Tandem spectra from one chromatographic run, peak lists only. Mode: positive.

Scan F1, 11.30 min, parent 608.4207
123.0413 37
181.0842 71
195.0991 38
265.1409 74
370.2310 106
605.4196 106
605.4604 101
605.5026 45
606.4239 36
608.4200 999

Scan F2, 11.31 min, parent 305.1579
80.9486 52
91.0555 59
219.1332 52
303.1387 116
305.1567 999

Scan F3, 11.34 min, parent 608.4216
123.0415 127
207.1001 53
237.1112 61
277.1390 78
370.2315 77
605.4227 171
605.4823 94
605.5410 56
606.4948 59
608.4226 999

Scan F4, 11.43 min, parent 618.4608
305.1707 173
393.9703 209
415.9700 155
455.9879 246
475.9939 224
477.9889 360
540.0059 979
558.0176 251
560.5021 999
561.5036 350

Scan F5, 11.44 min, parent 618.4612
393.9706 274
413.9764 137
415.9741 146
455.9858 225
475.9944 200
477.9899 423
540.0056 999
558.0151 300
560.5009 912
561.5031 292

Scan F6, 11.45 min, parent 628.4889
315.1562 67
317.1746 43
319.1818 30
560.5003 999
561.5044 503
562.5109 104

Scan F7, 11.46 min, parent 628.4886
123.0413 53
181.0827 39
315.1571 145
316.1581 35
319.1878 47
324.2049 33
560.5010 999
561.5060 330
562.5089 88
625.2976 40

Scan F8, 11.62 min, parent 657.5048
137.0532 54
193.0844 60
237.1101 76
315.1611 80
317.1727 999
318.1747 194
369.1848 61
373.2349 59
655.4896 216
657.5045 480

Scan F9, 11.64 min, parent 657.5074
158.9650 40
209.0802 48
295.1516 50
315.1564 69
317.1723 999
318.1772 256
343.1821 49
345.2404 51
655.4898 92
657.5123 350

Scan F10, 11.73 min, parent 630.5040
123.0417 99
193.0834 66
253.1049 45
311.1495 42
319.1897 113
329.1517 41
347.2194 250
348.2178 42
562.5164 999
563.5186 282

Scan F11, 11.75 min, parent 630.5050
195.0989 86
237.1150 78
253.1072 63
305.1729 104
319.1863 194
347.2210 436
348.2295 72
562.5151 999
563.5175 354
564.5242 97

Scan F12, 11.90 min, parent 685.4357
685.4357 999

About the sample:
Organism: Homo sapiens
Acquired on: maXis
Preparation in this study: C18 reversed-phase UPLC coupled to Bruker Daltonics maXis Impact QTOF mass spectrometer.
Study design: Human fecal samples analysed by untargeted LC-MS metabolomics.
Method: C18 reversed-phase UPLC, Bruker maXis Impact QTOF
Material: feces
Project: ONR - Human- QTOF
Accession: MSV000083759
